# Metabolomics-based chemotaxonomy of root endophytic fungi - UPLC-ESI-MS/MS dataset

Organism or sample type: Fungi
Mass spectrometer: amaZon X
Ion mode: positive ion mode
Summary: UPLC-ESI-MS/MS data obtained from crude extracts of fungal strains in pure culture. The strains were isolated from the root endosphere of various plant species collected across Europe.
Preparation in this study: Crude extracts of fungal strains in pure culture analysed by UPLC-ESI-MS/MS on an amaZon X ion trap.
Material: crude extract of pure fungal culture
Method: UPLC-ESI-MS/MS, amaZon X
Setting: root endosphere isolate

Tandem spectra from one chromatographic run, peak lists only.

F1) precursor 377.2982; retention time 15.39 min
mz  Intensity (%)
293.1505  100
251.1370  36
307.1691  23
253.1537  16
283.2132  16
297.1871  12
183.1067  9
209.0962  9
269.1596  9
197.0950  9
155.0558  7
185.0933  7
335.1891  7
227.1270  6

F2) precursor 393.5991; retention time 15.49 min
mz  Intensity (%)
268.1138  100
269.1208  44
267.1714  19
335.2490  12
199.0503  9
375.2453  9
211.0798  8
309.2208  8
251.1876  8
227.1156  6
253.1071  5
171.0539  4
239.1404  3
323.1531  3

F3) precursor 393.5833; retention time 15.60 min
mz  Intensity (%)
268.1228  100
269.1471  47
267.1281  19
335.2264  14
211.1213  11
251.1252  9
309.1759  8
199.0665  7
270.1142  6
283.2035  5
375.2013  5
227.0999  4
297.2253  4
253.1131  4

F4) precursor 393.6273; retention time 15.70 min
mz  Intensity (%)
268.1375  100
269.1261  37
267.1667  21
335.2177  15
199.1162  9
270.1454  8
251.1238  7
211.1411  6
283.2358  6
375.2773  6
291.1198  6
337.2459  6
213.1366  5
309.1475  5

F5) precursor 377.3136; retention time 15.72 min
mz  Intensity (%)
293.1444  100
251.1350  94
223.1161  45
253.1287  41
297.2146  35
307.2205  30
195.0592  30
294.1534  25
209.0464  25
171.1184  24
157.0773  24
197.1590  24
249.1301  23
183.0486  23

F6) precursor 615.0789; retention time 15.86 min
mz  Intensity (%)
415.1803  100
595.3441  51
597.2325  49
553.4590  40
333.1150  23
571.2888  22
598.3745  22
567.3583  22
554.4336  21
557.3540  21
552.3607  19
581.2833  19
358.8906  18
570.3824  17

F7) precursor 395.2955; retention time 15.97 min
mz  Intensity (%)
269.1274  100
311.1610  51
377.2861  40
268.1380  22
271.1976  21
378.2647  15
293.1816  14
337.2589  14
229.0962  13
270.1231  12
251.1472  12
173.0589  12
215.0737  12
253.2088  11

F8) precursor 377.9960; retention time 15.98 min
mz  Intensity (%)
253.1457  100
293.2212  83
309.2040  61
157.0989  57
251.1497  56
269.2787  46
307.1381  42
159.0962  41
295.0856  39
197.1043  38
171.0772  35
185.0949  34
294.2295  31
239.1811  30

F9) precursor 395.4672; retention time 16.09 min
mz  Intensity (%)
269.1096  100
377.2763  34
268.1397  30
311.1628  29
270.1686  15
271.1781  15
251.1174  15
325.2172  14
215.0977  11
253.1643  11
293.1687  10
229.1491  9
173.0449  9
378.2718  9

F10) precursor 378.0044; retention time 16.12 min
mz  Intensity (%)
293.1657  100
251.1209  46
253.1383  40
171.0902  34
157.0899  30
159.0287  28
294.2020  24
283.2026  23
195.1111  23
307.1257  23
197.0617  21
185.1260  20
252.1770  16
309.1446  16

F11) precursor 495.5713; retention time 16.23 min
mz  Intensity (%)
441.1276  100
283.0654  65
429.3148  46
385.0652  43
341.1000  33
285.0144  29
296.3163  24
476.3265  22
368.4100  18
479.3829  16
300.0946  14
354.1346  13
478.3304  13
397.2505  13

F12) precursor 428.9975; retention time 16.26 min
mz  Intensity (%)
147.0497  100
327.1672  82
409.2589  61
410.2603  54
328.1875  42
411.2155  30
261.0385  30
392.3044  28
164.1483  27
148.0493  22
382.2032  19
283.2044  18
303.1000  16
391.2371  15

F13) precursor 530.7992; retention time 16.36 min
mz  Intensity (%)
296.3259  100
512.4291  36
297.3143  18
513.4459  17
514.3132  4
234.1893  4
349.2525  2
514.5576  2
236.0877  2
262.1655  2
201.2405  2
415.1209  2
529.2758  2
484.8969  2

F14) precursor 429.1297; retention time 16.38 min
mz  Intensity (%)
147.0377  100
327.2039  87
409.1709  26
261.0002  25
148.0481  24
411.2761  24
290.1149  22
410.3075  21
328.2048  21
328.9738  16
392.2308  14
394.1851  11
373.2390  9
400.3022  8

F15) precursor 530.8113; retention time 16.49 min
mz  Intensity (%)
296.2970  100
512.4109  39
297.2864  22
513.4069  16
234.1213  4
514.4448  3
349.2103  3
262.1702  3
236.1338  2
199.1375  2
237.1627  2
483.3331  2
519.7719  1
359.1372  1

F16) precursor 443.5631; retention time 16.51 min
mz  Intensity (%)
261.0811  100
399.2555  79
223.0787  73
425.2401  60
397.2613  52
337.1352  51
309.0745  47
407.2249  42
398.1365  35
265.1551  34
187.0973  31
427.0701  28
427.3062  27
355.2964  26

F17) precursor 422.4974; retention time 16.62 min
mz  Intensity (%)
336.2251  100
134.0773  49
337.2539  43
148.1283  15
296.1324  13
195.0671  11
322.1948  11
338.2802  9
377.2754  7
350.2737  7
351.2584  5
135.0825  4
403.1073  4
405.2718  4

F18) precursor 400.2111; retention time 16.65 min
mz  Intensity (%)
147.0476  100
380.2521  39
164.0700  13
148.0580  12
296.2478  12
121.0609  9
217.1416  9
254.1463  7
381.2228  7
300.1886  7
218.1642  5
355.2036  5
295.1780  5
226.1087  5

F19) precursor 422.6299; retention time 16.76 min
mz  Intensity (%)
336.2127  100
337.2528  35
134.1093  21
148.1120  15
350.2263  10
322.1336  7
338.2083  6
195.1144  5
296.1736  5
351.2469  4
377.2563  4
135.0727  4
120.0705  4
365.2533  2

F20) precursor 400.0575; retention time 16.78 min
mz  Intensity (%)
147.0797  100
301.1484  20
300.1105  18
380.1978  15
217.0561  15
164.1021  14
148.0092  13
398.2608  13
382.2924  12
296.2516  11
355.0374  10
311.3023  10
383.1864  10
121.0911  9

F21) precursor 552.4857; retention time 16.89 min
mz  Intensity (%)
534.5283  100
296.3444  88
535.5278  44
314.3010  33
297.3233  19
256.2278  13
536.4146  8
315.3435  6
298.3325  3
257.1454  2
535.0745  1
507.1190  1
325.3247  1

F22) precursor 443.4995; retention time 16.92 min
mz  Intensity (%)
261.0363  100
316.1556  47
344.1368  46
408.2409  38
425.2214  37
424.2742  36
324.0539  34
315.1470  34
399.2081  33
374.1488  32
429.0570  26
329.9594  25
427.3012  24
337.1298  21

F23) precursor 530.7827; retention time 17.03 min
mz  Intensity (%)
296.2885  100
512.4466  41
297.2963  19
513.4326  15
234.1621  2
173.0607  2
349.0796  1
514.3910  1
235.0995  1
486.2668  1
298.2252  1
236.1935  1
310.2957  1
262.0399  1

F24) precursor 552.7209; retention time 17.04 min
mz  Intensity (%)
296.2917  100
534.5421  99
535.5187  44
314.3327  26
297.3315  23
256.2301  9
315.2910  8
536.5710  7
427.1547  5
257.2946  3
428.1883  2
411.1789  1
412.1559  1
415.1470  1

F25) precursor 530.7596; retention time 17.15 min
mz  Intensity (%)
296.3083  100
512.4064  47
297.2798  18
513.4456  17
514.4181  4
234.1286  4
236.1882  2
218.1468  2
262.0849  1
349.1336  1
216.0459  1
507.8445  1

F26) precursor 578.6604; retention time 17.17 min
mz  Intensity (%)
296.3022  100
560.5128  94
561.5648  41
314.3123  21
297.3705  12
562.5096  7
282.2462  4
315.3383  4
283.2809  2
298.2523  2
357.2958  2
247.1240  2
265.2590  2
539.6575  1

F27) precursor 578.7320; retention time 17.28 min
mz  Intensity (%)
560.5425  100
296.3210  79
561.5375  40
314.3342  19
297.3314  18
562.5078  9
315.3192  5
282.2375  3
559.3667  1
316.2878  1
283.1667  1

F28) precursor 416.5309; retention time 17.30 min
mz  Intensity (%)
276.0753  100
358.1408  29
250.0712  18
344.1722  17
277.0652  17
248.0414  15
262.0997  13
290.0883  10
263.0821  10
236.0472  9
291.1028  7
235.0462  7
318.1593  7
249.0494  6

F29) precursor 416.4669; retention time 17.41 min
mz  Intensity (%)
276.0657  100
250.0129  29
121.0020  23
358.1495  20
263.0604  20
277.0153  18
371.1367  18
400.2754  17
262.0062  17
196.0042  16
315.0709  14
327.3967  12
316.1429  11
345.0856  11

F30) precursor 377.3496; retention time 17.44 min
mz  Intensity (%)
293.1689  100
251.1574  41
253.1668  22
307.1632  21
294.1517  21
297.1869  14
283.1951  14
252.1462  12
183.1292  12
269.1636  10
197.0786  9
213.1794  9
227.1711  9
335.2299  8

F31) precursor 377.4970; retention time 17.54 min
mz  Intensity (%)
293.1652  100
251.1212  33
294.1824  22
283.2112  20
253.1584  15
307.1703  15
252.1208  13
297.1288  11
183.0466  10
227.1278  9
209.0887  9
199.1127  8
279.1623  8
213.1199  6

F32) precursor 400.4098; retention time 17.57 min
mz  Intensity (%)
147.0378  100
148.0449  11
164.0860  11
121.0395  11
381.1710  7
301.1234  7
237.2523  6
117.0864  6
216.9909  6
132.0402  5
382.2470  5
165.0833  5
296.2588  4
256.2138  4

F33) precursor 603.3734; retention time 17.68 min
mz  Intensity (%)
265.2194  100
584.4753  51
601.2200  40
586.4925  27
491.4287  25
296.2538  25
247.3028  22
554.6267  21
420.7406  18
346.2133  18
313.3666  18
263.1398  17
245.2564  16
567.6324  16

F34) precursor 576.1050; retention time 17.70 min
mz  Intensity (%)
560.4136  100
247.2029  75
405.2623  73
488.5845  63
265.2283  55
551.5193  53
393.0729  53
319.1891  52
503.4406  51
501.3273  49
296.2765  45
558.9918  43
559.3552  42
557.3293  40

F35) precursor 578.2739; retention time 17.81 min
mz  Intensity (%)
560.5405  100
296.3358  70
561.4607  29
314.3307  23
297.3349  13
265.1906  12
576.3394  7
247.2019  6
548.0906  5
524.3889  4
559.3339  4
562.3419  4
282.0929  4
503.4457  4

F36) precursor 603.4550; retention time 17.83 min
mz  Intensity (%)
265.1834  100
585.4836  58
247.2537  57
586.4579  56
545.4875  44
557.1525  41
528.4113  31
583.6287  31
321.1354  31
583.2617  30
542.2736  30
563.1506  29
559.2730  29
559.4639  28

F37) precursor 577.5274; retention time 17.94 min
mz  Intensity (%)
560.4868  100
296.2926  98
561.5714  64
265.1680  36
314.2700  35
559.2280  17
177.0669  14
245.2986  11
533.3131  11
517.3374  11
534.6937  10
557.5155  10
436.0539  9
529.7177  8

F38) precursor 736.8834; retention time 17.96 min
mz  Intensity (%)
480.2337  100
481.2711  39
718.4818  31
719.5657  27
716.5488  19
268.9847  18
456.2950  15
717.3799  13
702.4890  13
720.4222  10
393.2011  10
556.4822  9
479.2606  9
694.9716  9

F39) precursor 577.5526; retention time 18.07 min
mz  Intensity (%)
296.3160  100
560.5519  99
561.4427  30
314.3035  28
575.3055  20
297.3571  11
557.3754  10
543.7094  10
559.3252  9
265.2998  8
355.0331  8
477.5794  7
537.9379  7
561.7134  7

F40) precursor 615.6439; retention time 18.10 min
mz  Intensity (%)
597.3578  100
598.3401  35
505.3324  21
523.4319  18
596.5104  16
541.3344  11
337.2510  11
339.2553  10
403.3104  9
517.4762  9
524.4355  8
561.2977  8
489.2756  8
599.4388  8

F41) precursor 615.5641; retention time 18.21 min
mz  Intensity (%)
597.3970  100
598.3037  74
523.3648  40
335.1910  29
596.5350  24
576.1409  24
517.3906  20
559.3672  20
575.4471  18
531.2365  18
305.1573  18
545.3794  17
491.2630  17
339.2799  17

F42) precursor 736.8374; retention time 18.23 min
mz  Intensity (%)
480.2436  100
538.5027  55
558.5094  50
718.6320  49
481.1503  34
456.3579  31
695.4023  28
719.4641  27
706.9141  27
718.3264  26
539.4225  26
574.9197  22
540.3218  22
556.4709  22

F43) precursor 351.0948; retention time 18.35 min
mz  Intensity (%)
256.9453  100
269.0051  68
251.8779  47
269.9229  46
332.0080  35
311.0530  29
334.0403  29
331.1435  27
289.8872  23
246.0842  23
330.8193  20
321.8460  19
271.0880  19
270.7318  19

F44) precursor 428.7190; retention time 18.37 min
mz  Intensity (%)
147.0525  100
310.1067  47
409.2823  32
398.8052  22
405.7186  22
394.3611  22
147.9773  19
417.2472  16
265.2464  15
327.1436  15
410.1842  15
203.1003  13
388.1764  13
254.0370  12

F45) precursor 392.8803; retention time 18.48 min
mz  Intensity (%)
149.0020  100
268.1184  67
279.0453  40
166.9684  33
269.1761  26
267.1311  19
280.0531  12
182.0704  11
113.0760  9
265.1835  9
260.7488  9
375.1286  8
259.9250  8
225.0788  7

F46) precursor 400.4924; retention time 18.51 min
mz  Intensity (%)
147.0135  100
300.0920  45
397.1122  40
383.1198  24
148.1249  23
164.0264  23
378.7370  22
335.1658  21
352.9579  20
372.9949  19
121.0925  15
336.1248  15
149.1038  14
256.1809  14

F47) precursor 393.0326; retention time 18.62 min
mz  Intensity (%)
148.9919  100
268.1467  84
279.0690  45
269.1484  30
267.1546  26
166.9912  24
335.2045  18
375.2499  18
260.7245  18
376.2831  16
211.1357  15
251.0905  11
249.1127  10
377.2914  10

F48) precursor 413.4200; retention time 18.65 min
mz  Intensity (%)
301.0400  100
384.9831  29
336.1344  22
308.0276  21
301.8816  18
369.1346  16
146.9594  11
390.4598  11
386.1129  10
398.1223  9
366.1025  9
170.8698  9
327.3311  9
395.1233  7

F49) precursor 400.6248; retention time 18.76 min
mz  Intensity (%)
147.0923  100
310.0747  19
376.6699  15
164.0871  14
299.0020  10
256.2458  9
336.1436  9
148.0049  9
300.1483  8
282.0024  8
299.8964  8
381.2524  7
383.7419  7
300.9021  7

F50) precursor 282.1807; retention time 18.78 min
mz  Intensity (%)
247.1832  100
180.0400  97
265.2380  68
163.1604  19
109.1060  16
123.0945  15
135.1314  14
182.0146  11
263.0961  11
248.1543  10
149.1039  10
177.1994  9
245.1703  8
249.0329  8

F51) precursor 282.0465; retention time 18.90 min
mz  Intensity (%)
180.0500  100
247.2212  97
265.1801  88
263.1772  26
163.1520  16
135.1340  15
181.0285  15
125.1129  14
149.1735  12
111.0876  11
248.2282  9
137.1051  9
121.0712  9
170.1155  9

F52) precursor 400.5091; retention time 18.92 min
mz  Intensity (%)
147.0113  100
335.0454  27
310.2283  18
383.1591  13
354.8951  10
393.2312  10
311.0240  9
392.4768  9
300.1274  9
164.0449  8
378.2201  7
375.9535  7
395.6874  7
254.1227  6

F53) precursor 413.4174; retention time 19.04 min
mz  Intensity (%)
301.1009  100
394.2504  15
323.8738  14
309.1321  11
377.2857  10
302.0761  10
170.9490  10
381.7130  9
397.1486  9
308.0636  9
188.9571  9
336.0374  9
342.1558  9
387.8857  9

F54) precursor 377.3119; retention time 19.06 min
mz  Intensity (%)
156.9628  100
321.3005  83
332.7160  80
302.9607  76
105.0530  71
195.0374  69
251.1482  64
145.0167  61
231.9594  59
171.1353  58
359.8510  50
360.8343  45
259.2716  41
243.0547  39

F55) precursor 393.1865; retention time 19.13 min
mz  Intensity (%)
268.1160  100
148.9482  84
269.1041  33
279.0491  32
267.1408  29
211.1187  21
375.2262  18
376.2569  16
166.9850  14
251.1077  12
309.2460  11
335.1517  10
213.1045  9
269.2667  8

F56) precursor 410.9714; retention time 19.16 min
mz  Intensity (%)
393.3256  100
269.0958  71
391.2678  56
301.1104  48
285.1539  34
173.1778  33
283.0903  31
231.0347  29
390.8365  28
325.1494  28
254.1159  26
268.1108  25
352.1472  23
257.0583  22

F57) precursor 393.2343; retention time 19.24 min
mz  Intensity (%)
268.0884  100
148.9769  75
279.0436  35
269.1300  34
149.9725  30
182.1285  28
267.0120  19
267.2213  17
309.1946  15
211.1124  14
251.0869  14
376.1869  13
375.2283  13
374.2778  12

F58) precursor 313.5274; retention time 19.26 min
mz  Intensity (%)
296.3139  100
278.1159  93
137.1315  81
123.0937  72
270.1255  70
265.7402  66
239.0532  63
117.0892  63
252.9906  51
226.2435  49
271.0539  46
295.2516  43
294.1154  41
257.0841  39

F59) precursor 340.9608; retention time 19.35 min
mz  Intensity (%)
137.0962  100
322.2018  90
322.0312  80
277.2320  74
247.1132  60
121.0750  58
207.1157  56
316.1469  56
227.0219  49
257.2406  44
265.2024  43
295.1240  42
135.0529  40
205.0218  38

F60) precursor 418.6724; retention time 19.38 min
mz  Intensity (%)
182.0700  100
121.0397  77
400.3405  61
402.2721  51
401.1673  27
400.0875  18
146.9984  16
293.0427  15
351.0613  13
402.9921  12
381.1371  11
164.9917  11
164.8188  9
395.9035  9
